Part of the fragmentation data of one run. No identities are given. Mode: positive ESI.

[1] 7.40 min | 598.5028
- 598.4992 (1000)
- 581.4598 (12)
- 521.4575 (35)
- 493.4258 (465)
- 465.3937 (39)
- 437.3718 (31)
- 437.3582 (40)
- 411.3423 (38)
- 409.3317 (325)
- 381.3031 (72)
- 355.2805 (102)
- 353.2704 (102)
- 341.2939 (16)
- 327.2592 (34)
- 327.2480 (27)
- 325.2404 (42)
- 299.2214 (216)
- 155.1433 (22)

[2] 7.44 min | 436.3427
- 436.3401 (1000)
- 391.2825 (811)
- 353.2130 (107)
- 353.1785 (25)
- 279.1611 (270)
- 271.9717 (43)
- 261.1516 (21)
- 167.0356 (51)
- 149.0233 (722)
- 113.1353 (31)
- 84.0856 (18)
- 57.0756 (25)
- 57.0723 (27)

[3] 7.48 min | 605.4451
- 215.1282 (1000)

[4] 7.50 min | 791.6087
- 731.4464 (49)
- 731.4197 (123)
- 698.3021 (72)
- 615.4808 (180)
- 606.5496 (1000)
- 605.5706 (67)
- 605.5335 (157)
- 493.3572 (81)
- 187.0834 (50)
- 186.0748 (70)
- 185.0771 (237)
- 184.0718 (633)
- 129.1356 (31)

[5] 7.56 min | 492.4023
- 492.4004 (585)
- 475.3076 (255)
- 419.2339 (66)
- 419.2157 (26)
- 363.1751 (221)
- 307.1046 (203)
- 102.1293 (1000)
- 101.1169 (39)

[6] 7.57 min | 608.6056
- 608.6075 (373)
- 552.3312 (913)
- 552.3091 (482)
- 551.3402 (142)
- 531.4382 (627)
- 496.2737 (1000)
- 496.2498 (269)
- 495.2626 (389)
- 440.2133 (190)
- 88.1158 (85)
- 59.0667 (148)
- 59.0602 (70)

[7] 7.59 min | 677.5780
- 677.5684 (239)
- 617.1723 (758)
- 579.5308 (1000)
- 155.0055 (27)
- 59.0638 (94)

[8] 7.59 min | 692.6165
- 692.6176 (1000)
- 632.5036 (26)
- 632.4592 (125)
- 632.1688 (11)
- 577.5118 (11)
- 572.4659 (21)
- 572.4324 (16)
- 376.2318 (17)
- 376.2117 (13)
- 375.2234 (14)
- 320.1975 (77)
- 319.1948 (77)
- 296.2001 (10)
- 100.1127 (265)
- 83.0846 (11)
- 55.0563 (13)

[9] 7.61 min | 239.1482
- 197.0885 (1000)
- 163.0723 (460)
- 152.0777 (593)
- 127.0507 (203)
- 126.0974 (540)
- 105.0358 (616)
- 102.0913 (121)

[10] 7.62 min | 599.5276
- 599.5278 (1000)
- 582.5107 (31)
- 564.5087 (543)
- 340.2909 (73)
- 339.2943 (68)
- 328.3005 (96)
- 327.2954 (57)
- 325.2591 (67)
- 314.2905 (37)
- 313.2731 (96)
- 312.2636 (130)
- 299.2562 (54)

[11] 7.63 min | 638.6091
- 638.6002 (1000)
- 636.5394 (9)
- 621.5305 (132)
- 603.5237 (409)
- 602.5107 (14)
- 601.5146 (14)
- 341.2965 (92)
- 340.2925 (127)
- 339.2841 (152)
- 338.2764 (139)
- 337.2737 (62)
- 311.2940 (102)
- 283.2644 (92)
- 264.2359 (11)

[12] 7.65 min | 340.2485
- 253.1706 (177)
- 238.1548 (86)
- 211.0966 (1000)
- 143.0425 (67)
- 98.9773 (111)
- 88.1183 (523)
- 73.0291 (469)
- 57.0707 (42)

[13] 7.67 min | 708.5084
- 708.5153 (1000)
- 663.4781 (58)
- 663.4523 (349)
- 663.4219 (116)
- 607.3907 (309)
- 551.3613 (53)
- 551.3441 (132)
- 495.2938 (17)
- 495.2574 (125)
- 318.1826 (40)
- 88.1147 (32)

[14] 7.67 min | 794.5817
- 735.5256 (70)
- 735.4924 (185)
- 699.2925 (136)
- 699.2683 (294)
- 611.5158 (127)
- 577.4451 (369)
- 447.0026 (108)
- 184.0953 (46)
- 184.0735 (611)
- 132.1384 (1000)

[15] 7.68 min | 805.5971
- 774.5272 (79)
- 769.5450 (78)
- 769.5156 (431)
- 762.5677 (117)
- 761.5446 (273)
- 747.6185 (154)
- 745.4720 (193)
- 664.5519 (73)
- 641.5046 (585)
- 620.5697 (70)
- 415.2755 (399)
- 415.2519 (86)
- 414.2716 (1000)
- 413.2662 (726)
- 386.2786 (250)
- 385.2564 (277)
- 143.1536 (977)
- 143.1171 (231)

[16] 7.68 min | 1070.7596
- 1070.7554 (189)
- 680.4766 (272)
- 663.4564 (1000)
- 607.3944 (66)
- 607.3538 (45)
- 495.2702 (41)

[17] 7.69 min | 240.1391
- 240.1380 (1000)
- 223.1162 (380)
- 195.1230 (55)
- 127.0915 (88)
- 127.0828 (265)
- 85.0430 (289)
- 73.0307 (234)

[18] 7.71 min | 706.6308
- 706.6323 (1000)
- 689.5936 (51)
- 646.4590 (148)
- 565.5558 (400)
- 429.3601 (40)
- 413.2648 (39)
- 184.0713 (140)
- 100.1169 (13)
- 88.1137 (449)
- 88.0796 (24)
- 60.0807 (10)

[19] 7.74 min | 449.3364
- 449.3341 (1000)
- 328.9778 (49)
- 59.0889 (28)
- 59.0624 (443)

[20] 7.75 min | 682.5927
- 682.5945 (252)
- 665.5093 (53)
- 665.4603 (1000)
- 664.4345 (22)
- 609.4090 (68)
- 609.3962 (36)
- 609.3676 (29)
- 608.3965 (81)
- 594.4583 (43)
- 572.4752 (28)
- 553.3351 (232)
- 552.3260 (64)
- 497.2744 (129)
- 496.2695 (28)
- 496.2579 (27)
- 384.1466 (28)
- 297.2766 (30)
- 100.1133 (24)

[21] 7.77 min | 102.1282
- 102.1299 (1000)
- 60.0848 (275)
- 60.0481 (297)
- 58.0697 (18)

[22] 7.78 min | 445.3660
- 428.3851 (286)
- 428.3033 (1000)
- 427.3574 (143)
- 316.1865 (338)
- 315.1752 (123)
- 186.1242 (47)
- 89.0608 (98)

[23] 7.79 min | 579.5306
- 579.5342 (1000)
- 57.0729 (24)

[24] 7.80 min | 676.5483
- 676.5442 (1000)
- 659.5117 (114)
- 616.1705 (696)
- 616.1292 (55)
- 591.5059 (54)
- 571.4858 (71)
- 571.4630 (338)
- 407.3246 (101)
- 407.3041 (87)
- 405.2992 (206)
- 381.3166 (65)
- 381.3034 (290)
- 379.2825 (79)
- 377.2772 (14)
- 261.2180 (48)

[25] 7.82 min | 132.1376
- 132.1398 (1000)
- 115.0886 (23)
- 114.1326 (72)
- 114.1009 (23)
- 100.1148 (64)
- 90.0891 (30)
- 86.0979 (810)
- 74.0650 (18)
- 72.0821 (33)
- 58.0829 (16)
- 58.0704 (121)

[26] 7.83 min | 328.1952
- 328.1973 (1000)
- 311.1739 (785)
- 283.1727 (984)
- 177.1201 (46)
- 174.9818 (243)
- 133.0878 (239)
- 98.9898 (126)
- 98.9826 (103)
- 89.0630 (192)
- 88.1099 (22)
- 73.0310 (226)

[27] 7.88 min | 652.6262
- 652.6195 (1000)
- 575.4937 (58)
- 547.4680 (349)
- 465.3875 (138)
- 463.3752 (168)
- 437.3465 (50)
- 409.3267 (119)
- 407.3221 (302)
- 381.2951 (214)
- 379.2774 (83)
- 355.2855 (249)
- 353.2596 (90)
- 311.2945 (158)
- 311.2821 (38)
- 297.2950 (41)
- 297.2796 (138)
- 263.2317 (69)
- 262.1530 (35)

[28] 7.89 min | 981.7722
- 921.6199 (313)
- 855.5967 (86)
- 591.4956 (395)
- 591.4594 (96)
- 413.2638 (1000)
- 373.1848 (76)
- 301.1346 (34)

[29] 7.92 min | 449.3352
- 449.3406 (1000)
- 59.0627 (468)

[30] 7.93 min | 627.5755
- 610.5153 (46)
- 522.4606 (1000)
- 521.4576 (176)
- 438.3586 (41)
- 410.3337 (391)
- 409.3333 (216)
- 385.2729 (40)
- 384.3214 (201)
- 383.3186 (177)
- 382.3023 (116)
- 381.2997 (158)
- 356.2870 (103)
- 355.2794 (81)
- 354.2736 (269)
- 353.2711 (213)
- 328.2579 (164)
- 327.2539 (135)
- 311.2390 (77)

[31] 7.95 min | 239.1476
- 239.1478 (1000)
- 197.0919 (455)
- 152.0712 (55)
- 105.0368 (92)

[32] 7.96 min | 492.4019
- 492.4036 (671)
- 475.2973 (124)
- 419.2398 (56)
- 391.2796 (27)
- 369.0137 (26)
- 363.1697 (141)
- 349.0659 (34)
- 307.1105 (24)
- 251.0634 (22)
- 102.1288 (1000)
- 101.1128 (27)
- 100.1144 (34)
- 88.1120 (59)

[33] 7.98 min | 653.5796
- 576.4968 (78)
- 548.4713 (1000)
- 520.4410 (383)
- 519.4464 (199)
- 492.4136 (164)
- 466.3933 (88)
- 438.3643 (109)
- 436.3549 (400)
- 435.3440 (219)
- 409.3271 (86)
- 408.3213 (263)
- 407.3146 (234)
- 382.3052 (304)
- 381.3025 (171)
- 356.2868 (455)
- 355.2853 (267)
- 354.2731 (83)
- 59.0639 (179)

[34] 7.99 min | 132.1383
- 132.1398 (1000)
- 115.1392 (84)
- 115.0908 (71)
- 114.1300 (83)
- 100.1151 (48)
- 90.0936 (66)
- 86.0982 (787)
- 74.0618 (26)
- 72.0845 (54)
- 58.0681 (147)

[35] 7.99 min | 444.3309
- 444.3273 (1000)
- 427.3658 (110)
- 427.3216 (217)
- 427.2988 (522)
- 371.2385 (51)
- 315.1801 (447)
- 277.2098 (22)
- 233.1857 (81)
- 191.1094 (83)
- 121.0626 (51)
- 89.0575 (50)

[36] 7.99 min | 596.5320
- 596.5257 (320)
- 579.5541 (67)
- 579.5296 (928)
- 578.5150 (964)
- 561.5264 (1000)
- 561.4896 (44)
- 560.5934 (66)
- 547.4725 (273)
- 519.4694 (137)
- 340.2952 (235)
- 339.2787 (204)
- 338.2760 (468)
- 337.2688 (330)
- 314.2695 (247)
- 313.2723 (145)
- 311.2601 (706)
- 263.2413 (45)
- 193.1210 (52)

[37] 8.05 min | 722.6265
- 722.6257 (1000)
- 705.4820 (21)
- 659.5118 (39)
- 607.5673 (125)
- 603.5292 (31)
- 581.5400 (78)
- 581.5210 (23)
- 580.5421 (33)
- 579.5376 (18)
- 521.4493 (14)
- 519.4388 (21)
- 491.4143 (26)
- 321.2119 (88)
- 102.1284 (39)
- 101.1174 (14)
- 100.1133 (29)
- 88.1133 (237)
- 59.0635 (18)

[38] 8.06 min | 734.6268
- 734.6246 (1000)
- 674.4882 (48)
- 674.4598 (147)
- 674.4348 (19)
- 668.5316 (23)
- 652.5275 (66)
- 649.5242 (28)
- 629.6086 (58)
- 609.2620 (24)
- 609.2515 (27)
- 392.2292 (13)
- 392.2082 (18)
- 391.2891 (39)
- 336.1884 (143)
- 334.1656 (20)
- 184.0739 (111)
- 100.1137 (122)
- 88.1105 (15)

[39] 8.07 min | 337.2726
- 337.2775 (1000)
- 254.1430 (35)
- 216.9371 (163)

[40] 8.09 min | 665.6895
- 665.6923 (819)
- 648.5762 (103)
- 648.5444 (270)
- 630.5494 (1000)
- 578.5974 (60)
- 578.5679 (83)
- 497.2641 (62)
- 496.2615 (55)
- 440.2162 (46)
- 368.3238 (180)
- 366.3099 (195)
- 365.3039 (90)
- 341.3029 (51)
- 340.2901 (116)
- 339.2940 (200)
- 338.2720 (75)
- 337.2772 (129)
- 88.1128 (247)

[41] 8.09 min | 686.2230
- 431.0854 (1000)
- 430.0894 (415)
- 429.0886 (546)
- 357.0660 (327)
- 356.0702 (192)
- 355.0678 (365)
- 343.0173 (624)
- 342.0260 (162)
- 342.0129 (202)
- 341.0188 (609)
- 326.9752 (150)
- 295.0952 (127)
- 266.9942 (98)
- 223.0845 (159)
- 222.0845 (103)
- 221.0791 (122)
- 207.0359 (193)
- 147.0647 (89)

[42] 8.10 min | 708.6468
- 708.6491 (1000)
- 691.4475 (42)
- 663.4542 (137)
- 607.3989 (59)
- 603.5723 (26)
- 593.5343 (26)
- 587.5577 (13)
- 551.3386 (37)
- 495.2810 (89)
- 439.2115 (22)
- 322.2225 (19)
- 100.1136 (45)
- 88.1137 (322)
- 88.0792 (50)

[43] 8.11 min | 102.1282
- 102.1298 (1000)
- 74.0981 (7)
- 60.0845 (300)
- 60.0474 (272)
- 58.0692 (18)
- 57.0743 (10)

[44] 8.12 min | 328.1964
- 328.1977 (1000)
- 311.1649 (780)
- 311.1229 (34)
- 293.1565 (99)
- 283.1725 (587)
- 252.0078 (92)
- 177.1128 (26)
- 133.0919 (67)
- 133.0839 (43)
- 98.9829 (324)
- 89.0606 (118)
- 73.0306 (131)

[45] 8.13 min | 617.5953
- 617.5956 (1000)
- 544.5099 (111)
- 478.4541 (36)
- 450.4641 (7)
- 123.1182 (13)

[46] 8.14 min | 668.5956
- 668.5971 (1000)
- 650.6088 (48)
- 517.4624 (5)
- 313.3038 (21)
- 312.2977 (78)
- 311.2939 (49)

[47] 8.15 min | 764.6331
- 579.5330 (1000)
- 575.4948 (21)
- 493.3804 (27)
- 491.3711 (75)
- 467.3743 (46)
- 465.3590 (29)
- 184.0725 (55)
- 102.1284 (48)

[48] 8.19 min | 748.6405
- 748.6337 (1000)
- 607.5555 (54)
- 547.4656 (17)
- 519.4343 (54)
- 491.4079 (32)
- 184.0713 (36)
- 88.1139 (321)

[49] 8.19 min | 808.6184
- 808.6097 (1000)
- 773.6985 (24)
- 773.6523 (118)
- 749.5209 (37)
- 749.5002 (16)
- 723.4843 (19)
- 721.4767 (168)
- 667.5970 (79)
- 625.5392 (26)
- 573.4837 (33)
- 572.4870 (17)
- 535.4067 (23)
- 519.4459 (13)
- 519.4294 (31)
- 420.3239 (87)
- 389.3052 (195)
- 361.2551 (13)
- 184.0758 (28)

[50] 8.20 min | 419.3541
- 419.3568 (319)
- 249.8436 (370)
- 227.1985 (588)
- 222.9224 (349)
- 222.8086 (116)
- 167.0391 (403)
- 149.0185 (1000)
- 89.1121 (736)
- 88.1150 (220)
- 57.0726 (236)

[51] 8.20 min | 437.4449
- 392.2765 (733)
- 256.9608 (1000)
- 150.0293 (823)
- 149.0346 (176)
- 149.0219 (645)
- 88.1141 (405)

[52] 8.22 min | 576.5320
- 559.4232 (473)
- 559.4045 (710)
- 559.3850 (710)
- 277.2146 (1000)
- 209.1166 (145)
- 102.1290 (910)

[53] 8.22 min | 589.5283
- 589.5237 (1000)
- 199.1415 (12)
- 59.0629 (153)

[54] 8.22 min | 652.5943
- 652.5885 (1000)
- 635.5458 (75)
- 617.5752 (37)
- 617.5465 (331)
- 547.4748 (74)
- 407.3294 (20)
- 407.3080 (13)
- 381.3042 (19)
- 371.0865 (26)
- 367.3358 (25)
- 355.2822 (31)
- 353.3061 (168)
- 339.2892 (174)
- 337.2638 (24)
- 327.2842 (24)
- 297.2827 (43)
- 265.2524 (49)
- 88.1156 (12)

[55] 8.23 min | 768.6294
- 733.6326 (94)
- 709.4920 (184)
- 683.5062 (814)
- 627.5396 (260)
- 579.5515 (125)
- 579.5309 (1000)
- 549.5110 (243)
- 549.4647 (81)
- 530.4490 (359)
- 530.4246 (638)
- 512.4211 (78)
- 497.3840 (849)
- 495.3884 (187)
- 495.3656 (462)
- 495.3463 (77)
- 469.3456 (487)
- 184.0706 (94)

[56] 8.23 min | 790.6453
- 790.6354 (1000)
- 773.6428 (35)
- 773.6041 (11)
- 730.4377 (40)
- 727.4658 (13)
- 705.5126 (13)
- 605.5955 (8)
- 605.5538 (174)
- 601.5067 (11)
- 575.5140 (16)
- 575.4849 (13)
- 534.3906 (20)
- 517.3922 (59)
- 493.3874 (36)
- 491.3718 (58)
- 352.2929 (9)
- 185.0715 (10)
- 184.0724 (121)

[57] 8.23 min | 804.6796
- 804.6760 (784)
- 787.6866 (31)
- 769.6262 (42)
- 744.5779 (29)
- 744.4678 (27)
- 744.4467 (39)
- 615.4928 (55)
- 589.4908 (28)
- 575.4888 (30)
- 533.4180 (32)
- 531.4046 (85)
- 517.4177 (28)
- 507.4056 (76)
- 505.3874 (49)
- 491.4124 (28)
- 414.2676 (973)
- 413.2659 (1000)
- 184.0731 (78)

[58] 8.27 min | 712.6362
- 712.6419 (1000)
- 710.4288 (35)
- 652.5609 (17)
- 652.4917 (97)
- 602.5159 (32)
- 594.3433 (16)
- 592.4678 (24)
- 579.5035 (16)
- 565.5073 (23)
- 523.4565 (30)
- 467.3679 (70)
- 439.3762 (72)
- 439.3398 (20)
- 416.0037 (20)
- 102.1288 (312)
- 101.1106 (33)
- 100.1126 (50)
- 88.1112 (15)

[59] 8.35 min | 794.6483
- 759.6454 (553)
- 709.5512 (299)
- 660.5087 (130)
- 605.5430 (166)
- 605.5151 (131)
- 577.5225 (347)
- 577.4866 (169)
- 575.4998 (761)
- 523.4297 (231)
- 521.3794 (1000)
- 503.4028 (561)
- 497.3846 (560)
- 495.4165 (138)
- 495.3603 (150)
- 494.3999 (125)
- 477.3906 (135)
- 184.0735 (253)
- 132.1360 (213)

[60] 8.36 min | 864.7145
- 862.0029 (76)
- 837.6753 (150)
- 835.6553 (112)
- 834.6071 (112)
- 829.6723 (434)
- 805.6573 (147)
- 804.5061 (305)
- 804.4833 (183)
- 804.4417 (183)
- 763.6043 (1000)
- 762.5799 (357)
- 681.6321 (101)
- 591.5137 (63)
- 565.5197 (92)
- 184.0711 (88)
- 102.1333 (70)
- 88.1117 (125)

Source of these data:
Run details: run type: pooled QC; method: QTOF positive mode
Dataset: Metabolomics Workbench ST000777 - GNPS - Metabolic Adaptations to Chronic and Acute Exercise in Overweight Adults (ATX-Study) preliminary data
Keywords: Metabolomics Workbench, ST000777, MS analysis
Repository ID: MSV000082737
